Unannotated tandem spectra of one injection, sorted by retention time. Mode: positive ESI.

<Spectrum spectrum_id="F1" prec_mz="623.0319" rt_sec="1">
<mz>125.9622 287.9355 289.9296 329.9469 331.9424 333.9378 351.9502 353.9461 393.9629 395.9589 413.9706 415.9649 455.9817 457.9790 475.9895 477.9853 540.0040 541.0062 558.0153 623.0322</mz>
<intensity>4 4 7 4 12 5 8 4 20 4 14 13 19 5 21 34 100 10 32 86</intensity>
</Spectrum>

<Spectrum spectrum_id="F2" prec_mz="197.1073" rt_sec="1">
<mz>70.0262 72.0423 72.8983 82.0297 86.9638 98.0259 98.9422 100.0416 106.9783 111.9530 111.9966 123.0624 124.0828 124.9905 126.0500 130.9708 132.9294 135.0629 137.0415 141.1111 150.9425 152.0811 153.0394 154.0478 169.1089 173.9612 180.0800 197.1080</mz>
<intensity>28 13 8 3 3 29 10 12 4 4 3 3 38 6 4 3 16 3 7 9 8 4 14 100 36 3 7 34</intensity>
</Spectrum>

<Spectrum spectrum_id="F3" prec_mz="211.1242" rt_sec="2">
<mz>70.0264 72.0065 78.9585 86.0622 86.9668 92.9864 98.0266 104.9802 111.9955 114.0612 116.9808 122.9935 127.0546 130.9725 132.9800 134.9953 137.0116 137.0436 138.0994 146.9964 153.0401 154.0484 155.0533 155.1302 166.0993 183.1270 194.0967 211.1239</mz>
<intensity>36 7 4 10 11 6 40 16 6 21 8 27 9 6 10 22 5 4 57 4 13 100 7 10 8 33 5 85</intensity>
</Spectrum>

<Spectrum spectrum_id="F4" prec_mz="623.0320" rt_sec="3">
<mz>269.9217 289.9300 290.9138 329.9469 331.9430 333.9380 351.9495 353.9469 373.9563 393.9630 395.9592 413.9700 415.9659 455.9822 457.9774 475.9896 477.9853 478.9837 540.0042 541.0064 558.0151 623.0316</mz>
<intensity>4 5 4 4 12 4 8 4 4 24 4 13 15 19 5 23 37 4 100 10 33 88</intensity>
</Spectrum>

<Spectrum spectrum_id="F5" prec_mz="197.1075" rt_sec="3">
<mz>70.0265 72.0425 98.0267 98.9414 106.9754 110.0310 111.9963 116.9541 124.0824 124.9880 126.0502 132.9295 134.9719 134.9939 136.9915 137.0439 138.9930 141.1107 150.9431 153.0399 154.0475 155.0533 155.9467 168.9527 169.1098 180.0797 195.0919 197.1074</mz>
<intensity>34 7 28 6 4 3 6 3 34 10 3 12 4 4 4 8 3 9 9 17 100 7 4 3 26 4 4 32</intensity>
</Spectrum>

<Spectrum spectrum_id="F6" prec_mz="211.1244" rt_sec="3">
<mz>70.0262 86.0615 98.0264 104.9809 110.0249 111.9972 114.0590 116.9829 122.9939 125.0395 127.0568 130.9721 132.9792 134.9967 137.0416 138.1007 149.0126 153.0099 153.0400 154.0487 155.0548 155.1278 161.0122 164.9580 166.9976 183.1271 194.0958 211.1245</mz>
<intensity>49 22 58 17 7 13 28 12 45 9 13 13 16 22 8 89 8 8 17 100 11 14 7 7 6 51 13 89</intensity>
</Spectrum>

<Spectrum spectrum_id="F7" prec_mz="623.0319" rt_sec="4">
<mz>269.9231 287.9342 289.9298 291.9246 329.9464 331.9423 333.9384 351.9500 373.9546 393.9630 395.9580 413.9695 415.9661 455.9821 457.9771 475.9889 477.9849 540.0035 541.0063 558.0146 623.0317</mz>
<intensity>4 4 7 4 4 11 4 8 4 24 4 15 13 18 6 22 37 100 8 32 81</intensity>
</Spectrum>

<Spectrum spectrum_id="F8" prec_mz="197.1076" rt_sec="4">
<mz>70.0267 70.9178 72.0422 72.8993 92.9857 98.0274 100.0433 111.9956 112.9585 116.9591 120.9796 124.0822 124.9904 126.0163 126.0505 132.9289 136.0704 137.0426 141.1105 142.9252 150.9448 152.0799 153.0388 154.0480 155.0514 169.1101 180.0819 197.1064</mz>
<intensity>34 3 9 5 6 23 12 5 3 4 4 47 9 3 3 11 4 9 13 4 5 5 15 100 6 31 4 39</intensity>
</Spectrum>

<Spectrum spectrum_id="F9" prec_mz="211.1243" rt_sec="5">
<mz>70.0266 86.0609 96.0503 98.0265 104.9806 110.0294 111.9972 114.0603 116.9837 120.9235 122.9929 126.0483 127.0583 132.9780 134.9949 137.0443 138.0994 139.1030 146.9964 153.0399 154.0475 155.0546 155.1276 161.0139 166.0982 183.1265 197.1093 211.1242</mz>
<intensity>80 22 6 40 13 6 5 34 8 4 42 8 14 10 32 7 75 5 8 13 100 11 12 13 9 27 7 87</intensity>
</Spectrum>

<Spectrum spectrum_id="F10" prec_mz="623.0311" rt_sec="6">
<mz>125.9622 287.9339 289.9284 290.9135 291.9256 329.9482 331.9424 333.9395 351.9496 353.9464 373.9568 393.9626 395.9600 413.9703 415.9649 455.9818 457.9778 475.9889 477.9849 540.0034 541.0059 558.0150 623.0320</mz>
<intensity>4 4 7 5 4 4 11 4 8 5 4 25 4 16 14 21 7 23 39 100 9 34 89</intensity>
</Spectrum>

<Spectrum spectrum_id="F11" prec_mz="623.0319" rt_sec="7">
<mz>269.9214 289.9304 290.9145 329.9464 331.9422 333.9383 351.9503 353.9471 373.9557 393.9633 395.9589 413.9701 415.9659 455.9823 457.9784 475.9896 477.9845 478.9829 540.0038 541.0082 558.0149 623.0316</mz>
<intensity>4 6 4 4 12 4 8 5 4 24 5 15 14 19 7 22 38 4 100 10 33 87</intensity>
</Spectrum>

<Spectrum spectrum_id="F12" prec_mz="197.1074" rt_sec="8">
<mz>70.0263 70.9195 71.0316 72.0431 92.9876 98.0259 98.9434 100.0412 111.9529 111.9947 116.9573 124.0828 124.9891 125.0438 132.9308 137.0461 141.1106 142.9261 150.9422 152.0826 153.0388 154.0472 155.0091 155.0556 169.1086 180.0802 195.0898 197.1063</mz>
<intensity>40 4 4 13 4 34 4 8 4 10 5 55 10 4 15 4 19 5 7 6 19 100 3 9 33 6 7 30</intensity>
</Spectrum>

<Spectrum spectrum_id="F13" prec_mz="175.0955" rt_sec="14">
<mz>68.0118 70.0265 71.0308 72.0443 98.9399 100.9755 110.9714 116.0399 118.0573 118.9894 119.9920 121.0052 130.0373 130.0689 134.9740 137.0038 148.9854 158.0701 173.0446 175.0948</mz>
<intensity>4 100 10 2 5 9 3 11 7 8 3 3 5 25 3 2 3 5 4 6</intensity>
</Spectrum>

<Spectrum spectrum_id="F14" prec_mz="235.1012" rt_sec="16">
<mz>70.0264 81.0079 82.0161 83.0239 93.0103 110.0396 111.0423 121.0096 137.0429 138.0387 149.0446 154.0479 162.0777 166.0366 190.0756 207.1038 217.0892 235.1011</mz>
<intensity>4 3 8 5 5 100 4 4 3 3 4 5 16 6 2 8 8 50</intensity>
</Spectrum>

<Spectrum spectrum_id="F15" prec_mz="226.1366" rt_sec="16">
<mz>70.0265 84.0449 98.0269 99.0584 112.0441 125.0414 126.0462 127.0562 136.0835 138.1010 141.0747 153.0400 154.0476 155.0533 169.0738 181.1105 209.1082 210.1115 211.1230 226.1369</mz>
<intensity>13 12 7 3 8 100 4 3 5 3 8 8 49 3 6 20 85 5 4 5</intensity>
</Spectrum>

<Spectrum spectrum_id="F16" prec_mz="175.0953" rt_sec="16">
<mz>70.0267 84.0461 84.9236 116.0394 130.0390 130.0690 133.0059 158.0668 175.0945</mz>
<intensity>100 3 3 10 4 23 2 5 3</intensity>
</Spectrum>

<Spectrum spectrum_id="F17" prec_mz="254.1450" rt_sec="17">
<mz>70.0266 98.0265 122.0665 125.0414 154.0480 166.1096 167.0936 168.0972 194.1070 195.0914 196.0947 254.1445</mz>
<intensity>4 13 4 25 3 4 43 3 12 100 8 9</intensity>
</Spectrum>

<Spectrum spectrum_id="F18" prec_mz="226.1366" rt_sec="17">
<mz>70.0264 84.0447 97.0425 98.0263 99.0229 99.0584 112.0440 113.0023 124.9889 125.0413 126.0467 127.0569 134.9946 136.0839 138.1005 141.0740 153.0401 154.0478 155.0498 169.0730 181.1103 183.1275 209.1083 210.1103 211.1220 226.1391</mz>
<intensity>13 14 2 6 2 3 6 3 2 100 5 4 3 3 3 6 9 56 3 7 19 3 88 4 4 5</intensity>
</Spectrum>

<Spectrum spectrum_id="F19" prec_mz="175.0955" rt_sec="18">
<mz>70.0261 84.9237 92.9844 98.0247 112.0561 116.0402 120.9761 130.0373 130.0693 130.9712 148.9848 173.0463</mz>
<intensity>100 5 7 7 4 12 12 8 17 6 4 6</intensity>
</Spectrum>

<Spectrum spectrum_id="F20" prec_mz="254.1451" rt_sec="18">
<mz>70.0267 98.0266 122.0667 125.0414 154.0477 166.1099 167.0938 168.0969 194.1073 195.0914 196.0950 254.1443</mz>
<intensity>4 16 4 27 3 4 44 3 13 100 6 9</intensity>
</Spectrum>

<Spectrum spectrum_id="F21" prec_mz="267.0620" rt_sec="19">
<mz>82.9433 98.9416 100.9585 105.0427 110.0390 111.0413 112.9590 122.0393 122.9927 130.9726 131.9729 132.9279 134.9682 135.0015 136.0322 148.9855 154.0222 166.9982 176.0326 176.9846 191.0257 193.0750 194.9935 203.0586 211.1188 267.0622</mz>
<intensity>5 12 4 5 20 3 16 4 4 100 4 4 5 3 13 63 3 33 7 28 5 5 12 5 3 8</intensity>
</Spectrum>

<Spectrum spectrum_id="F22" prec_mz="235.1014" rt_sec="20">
<mz>70.0268 81.0083 82.0165 83.0239 93.0106 110.0397 111.0428 121.0091 123.0254 137.0428 138.0379 146.0335 149.0445 154.0480 162.0780 166.0366 190.0759 207.1033 217.0892 235.1011</mz>
<intensity>4 4 9 8 8 100 5 5 2 4 4 6 4 5 16 6 2 9 8 55</intensity>
</Spectrum>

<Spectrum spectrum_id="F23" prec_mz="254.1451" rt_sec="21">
<mz>70.0267 98.0268 110.0397 122.0662 125.0415 154.0485 166.1098 167.0938 168.0969 194.1077 195.0913 196.0947 254.1449</mz>
<intensity>3 11 2 4 20 3 4 44 4 14 100 7 11</intensity>
</Spectrum>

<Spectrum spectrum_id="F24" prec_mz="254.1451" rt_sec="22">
<mz>70.0266 98.0265 122.0668 125.0414 166.1094 167.0936 168.0968 194.1073 195.0915 196.0945 254.1444</mz>
<intensity>4 12 4 22 4 43 3 16 100 7 10</intensity>
</Spectrum>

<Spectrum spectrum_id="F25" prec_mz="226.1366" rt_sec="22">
<mz>70.0263 84.0448 98.0263 112.0447 125.0413 126.0449 127.0570 136.0840 153.0402 154.0478 155.0513 181.1109 209.1082 210.1098 211.1217 226.1367</mz>
<intensity>14 12 3 7 100 5 2 5 9 52 3 19 90 4 2 6</intensity>
</Spectrum>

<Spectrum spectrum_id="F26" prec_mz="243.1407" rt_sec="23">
<mz>70.0267 83.0247 84.0081 84.0454 86.0610 98.9425 101.0387 120.0505 125.0413 129.0730 130.0576 131.0884 147.0860 152.0817 153.0392 153.0766 154.0476 166.0613 180.0909 181.0744 182.0783 208.0863 209.0742 225.1402 226.1000 226.1324</mz>
<intensity>17 4 8 11 22 3 2 5 23 6 11 3 8 2 3 8 5 3 9 100 5 8 4 3 3 2</intensity>
</Spectrum>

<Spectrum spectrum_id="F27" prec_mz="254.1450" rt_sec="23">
<mz>70.0266 97.0423 98.0265 122.0666 125.0414 154.0485 166.1093 167.0936 168.0972 194.1071 195.0914 196.0943 254.1444</mz>
<intensity>5 2 16 5 27 3 5 52 3 18 100 8 11</intensity>
</Spectrum>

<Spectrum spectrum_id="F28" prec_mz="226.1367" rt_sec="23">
<mz>70.0267 84.0451 98.0262 99.0597 112.0441 125.0415 126.0461 127.0566 136.0827 138.0997 153.0393 154.0480 155.0511 181.1110 183.1270 209.1082 210.1106 211.1221 226.1362</mz>
<intensity>12 12 5 4 9 100 5 4 3 4 6 52 4 18 3 88 6 4 4</intensity>
</Spectrum>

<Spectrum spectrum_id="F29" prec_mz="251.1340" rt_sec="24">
<mz>70.0266 97.0423 98.0263 110.0394 122.0667 125.0413 166.1092 167.0934 168.0967 178.1104 194.1073 195.0914 196.0951 220.0889 251.1332</mz>
<intensity>4 2 14 15 4 23 5 49 2 4 17 100 5 2 3</intensity>
</Spectrum>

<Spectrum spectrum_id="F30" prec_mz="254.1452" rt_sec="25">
<mz>70.0265 98.0266 122.0665 125.0415 154.0480 166.1091 167.0938 168.0968 194.1073 195.0915 196.0948 254.1447</mz>
<intensity>5 15 5 28 3 4 47 4 14 100 7 9</intensity>
</Spectrum>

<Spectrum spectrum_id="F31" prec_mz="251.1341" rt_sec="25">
<mz>70.0266 98.0265 110.0395 122.0670 125.0415 154.0479 166.1097 167.0936 168.0964 178.1104 194.1069 195.0913 196.0948 251.1336</mz>
<intensity>4 12 16 3 23 2 4 45 2 5 13 100 4 3</intensity>
</Spectrum>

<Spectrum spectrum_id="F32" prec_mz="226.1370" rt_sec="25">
<mz>70.0270 72.0423 84.0093 84.0445 85.0041 98.0279 99.0582 112.0439 113.0046 122.9928 124.9892 125.0416 127.0570 128.0578 134.9944 136.0832 138.0997 153.0409 154.0477 155.0514 156.0624 169.0738 181.0763 181.1123 183.1267 209.1082 211.1232 226.1350</mz>
<intensity>23 10 6 32 9 5 22 24 13 9 10 100 38 5 10 6 15 8 38 5 10 5 8 17 22 82 31 8</intensity>
</Spectrum>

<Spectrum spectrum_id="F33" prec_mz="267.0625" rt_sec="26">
<mz>70.0270 84.0452 86.9415 98.9435 100.9566 107.0170 109.0418 110.0386 112.9591 120.0514 125.0411 130.9727 131.9763 136.0343 137.0400 148.9857 149.9917 162.9928 165.0777 166.9988 176.0322 176.9830 179.0580 180.0617 193.0754 194.9950 203.0597 267.0609</mz>
<intensity>7 13 5 8 5 10 5 10 14 11 7 100 6 14 6 81 5 6 6 35 23 31 10 5 8 16 16 30</intensity>
</Spectrum>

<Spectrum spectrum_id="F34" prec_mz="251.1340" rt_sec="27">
<mz>70.0267 98.0265 110.0396 122.0666 125.0416 154.0477 167.0939 178.1107 194.1073 195.0915 196.0945 251.1341</mz>
<intensity>3 10 18 3 21 2 35 6 9 100 4 3</intensity>
</Spectrum>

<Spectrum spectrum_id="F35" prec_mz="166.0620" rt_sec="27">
<mz>77.0012 79.0171 91.0199 93.0357 102.0142 103.0217 104.0243 105.0129 107.0169 118.0347 119.0427 120.0506 121.0541</mz>
<intensity>3 8 10 7 2 92 5 4 2 2 2 100 6</intensity>
</Spectrum>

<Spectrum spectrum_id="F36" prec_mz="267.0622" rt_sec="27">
<mz>70.0268 86.0593 91.0191 98.9427 100.9590 107.0165 110.0418 112.9594 116.9552 118.9699 120.0523 125.0409 130.9728 136.0467 148.9860 161.0157 164.9610 166.9986 175.0924 176.0326 176.9841 179.0588 181.0794 195.0014 203.0577 206.0694 211.1250 267.0618</mz>
<intensity>8 4 5 10 4 13 8 10 6 4 8 6 100 13 55 4 6 29 4 23 23 12 4 5 13 5 6 23</intensity>
</Spectrum>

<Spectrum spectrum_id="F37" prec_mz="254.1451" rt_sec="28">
<mz>70.0264 98.0265 122.0669 125.0415 154.0480 167.0936 168.0969 194.1072 195.0914 196.0949 254.1449</mz>
<intensity>4 12 3 24 2 34 2 6 100 7 7</intensity>
</Spectrum>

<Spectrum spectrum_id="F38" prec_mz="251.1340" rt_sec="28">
<mz>70.0267 98.0265 110.0396 122.0662 125.0413 154.0485 166.0363 167.0935 178.1108 194.1073 195.0916 196.0948 223.1371 251.1342</mz>
<intensity>3 9 28 3 20 2 2 33 9 6 100 4 2 5</intensity>
</Spectrum>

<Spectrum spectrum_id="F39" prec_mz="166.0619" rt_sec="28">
<mz>77.0014 79.0171 91.0195 93.0357 95.0153 102.0134 103.0217 104.0239 107.0168 120.0506 121.0545</mz>
<intensity>3 5 11 7 3 2 88 6 2 100 4</intensity>
</Spectrum>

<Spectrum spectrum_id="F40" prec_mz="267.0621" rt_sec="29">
<mz>70.0265 84.0459 98.9425 107.0179 110.0401 111.0213 112.0550 112.9593 113.0409 120.0496 129.0726 130.9726 136.0459 148.9858 162.0312 162.9937 164.9587 166.9993 176.0316 176.9836 179.0596 185.0149 194.9979 203.0581 209.0412 209.0653 211.1295 267.0623</mz>
<intensity>12 6 12 14 25 5 5 13 6 13 5 100 10 63 5 6 6 38 18 32 5 6 20 20 6 6 13 24</intensity>
</Spectrum>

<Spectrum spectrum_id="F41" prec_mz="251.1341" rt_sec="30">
<mz>70.0263 83.0239 86.0610 93.0104 98.0267 110.0398 122.0660 125.0416 154.0484 166.0361 167.0937 178.1108 194.1070 195.0914 196.0945 223.1366 251.1336</mz>
<intensity>4 2 2 3 11 37 4 21 3 3 33 12 5 100 4 3 7</intensity>
</Spectrum>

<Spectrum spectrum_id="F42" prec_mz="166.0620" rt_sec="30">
<mz>77.0010 79.0170 91.0191 93.0357 95.0145 102.0125 103.0214 104.0257 105.0123 107.0163 118.0352 119.0409 120.0506 121.0545</mz>
<intensity>4 5 9 10 2 2 82 5 2 2 3 2 100 5</intensity>
</Spectrum>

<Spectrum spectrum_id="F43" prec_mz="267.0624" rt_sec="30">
<mz>70.0268 82.9467 84.0444 98.9437 103.0214 107.0161 110.0428 112.9591 113.0398 120.0506 125.0424 130.9730 131.9767 136.0500 136.9865 148.9862 152.0208 162.9933 166.9973 176.0319 176.9815 183.1260 194.9964 203.0584 211.1240 267.0619</mz>
<intensity>8 4 7 4 4 9 10 7 5 16 4 100 5 7 5 66 4 4 18 26 30 4 13 29 7 43</intensity>
</Spectrum>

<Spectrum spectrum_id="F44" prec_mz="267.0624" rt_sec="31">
<mz>70.0266 86.0577 98.9421 107.0173 110.0385 112.9589 113.0387 120.0245 120.0501 121.0554 129.0707 130.9728 132.9296 136.0474 141.0396 148.9855 150.9421 166.9976 168.0315 169.0747 175.0983 176.0329 176.9846 183.1257 194.9959 203.0582 211.1270 267.0616</mz>
<intensity>6 4 9 19 13 7 4 6 17 5 5 100 7 10 7 62 5 27 4 4 4 30 17 4 21 29 10 28</intensity>
</Spectrum>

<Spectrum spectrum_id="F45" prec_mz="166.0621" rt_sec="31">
<mz>77.0011 79.0176 91.0191 93.0356 103.0212 104.0260 118.0344 119.0417 120.0504 121.0532</mz>
<intensity>5 3 10 7 82 4 2 2 100 5</intensity>
</Spectrum>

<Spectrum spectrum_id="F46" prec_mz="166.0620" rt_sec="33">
<mz>77.0012 79.0169 91.0193 93.0350 102.0140 103.0214 104.0247 105.0116 118.0355 119.0419 120.0507 121.0538</mz>
<intensity>5 4 12 6 2 90 6 3 2 3 100 5</intensity>
</Spectrum>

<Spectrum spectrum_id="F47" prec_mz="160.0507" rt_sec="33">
<mz>74.9715 82.9446 83.9798 92.9858 103.0218 111.9967 112.9600 115.0232 117.0267 118.0316 129.0271 130.0364 130.9718 131.0408 132.0521 133.0560 142.0376 143.0460 148.9844 158.0352 160.0508</mz>
<intensity>3 3 4 19 2 5 2 22 12 3 2 100 3 9 24 3 6 32 4 5 35</intensity>
</Spectrum>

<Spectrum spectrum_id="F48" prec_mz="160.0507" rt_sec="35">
<mz>74.9727 82.9454 83.9800 92.9861 98.9424 103.0204 111.9959 112.9594 115.0227 116.0278 117.0264 118.0319 121.0035 130.0363 130.9725 131.0407 132.0524 142.0381 143.0454 144.0490 158.0345 160.0515</mz>
<intensity>3 5 3 20 5 4 6 3 26 3 15 2 4 100 6 12 25 8 26 3 8 31</intensity>
</Spectrum>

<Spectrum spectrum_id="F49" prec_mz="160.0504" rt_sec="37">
<mz>74.9717 82.9443 83.9784 92.9859 98.9418 103.0211 111.9954 112.9596 115.0235 116.0250 116.9554 117.0261 118.0331 128.0212 130.0366 130.9729 131.0417 132.0522 133.0265 142.0381 143.0454 144.0494 158.0356 160.0503</mz>
<intensity>5 4 7 18 3 3 4 2 22 3 2 14 2 3 100 2 9 24 2 9 28 2 6 27</intensity>
</Spectrum>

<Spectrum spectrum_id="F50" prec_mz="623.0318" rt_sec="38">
<mz>125.9619 269.9208 287.9337 289.9304 290.9147 291.9263 311.9350 329.9470 331.9427 333.9384 351.9508 353.9463 373.9547 391.9666 393.9636 395.9585 413.9708 415.9649 455.9823 457.9781 475.9886 477.9849 478.9858 540.0041 541.0058 558.0142 623.0316</mz>
<intensity>4 4 5 6 4 4 4 5 11 5 10 5 4 4 22 5 15 15 21 7 21 36 4 100 10 33 89</intensity>
</Spectrum>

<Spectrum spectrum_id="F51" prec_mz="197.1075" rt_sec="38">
<mz>70.0263 72.0419 98.0270 98.9428 100.0423 106.9766 109.0559 110.0394 111.9938 118.9783 121.0533 124.0827 124.9907 125.0870 132.9300 137.0433 141.1099 142.9277 150.9429 153.0379 154.0480 155.0476 165.0114 168.9543 169.1092 180.0775 195.0903 197.1084</mz>
<intensity>43 17 25 9 10 5 4 8 6 4 4 46 8 4 11 8 15 5 8 10 100 8 5 4 22 5 6 39</intensity>
</Spectrum>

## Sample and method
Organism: Micrococcus sp.
Mass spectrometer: impact HD
Preparation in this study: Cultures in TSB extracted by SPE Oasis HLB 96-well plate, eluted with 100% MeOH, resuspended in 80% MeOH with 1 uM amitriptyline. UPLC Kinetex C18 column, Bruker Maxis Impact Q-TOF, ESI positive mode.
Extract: SPE HLB, 100% MeOH elution
Setting: human skin isolate
Medium: TSB
Material: culture extract of skin isolate
Dataset: Human Skin Microbiome Isolates
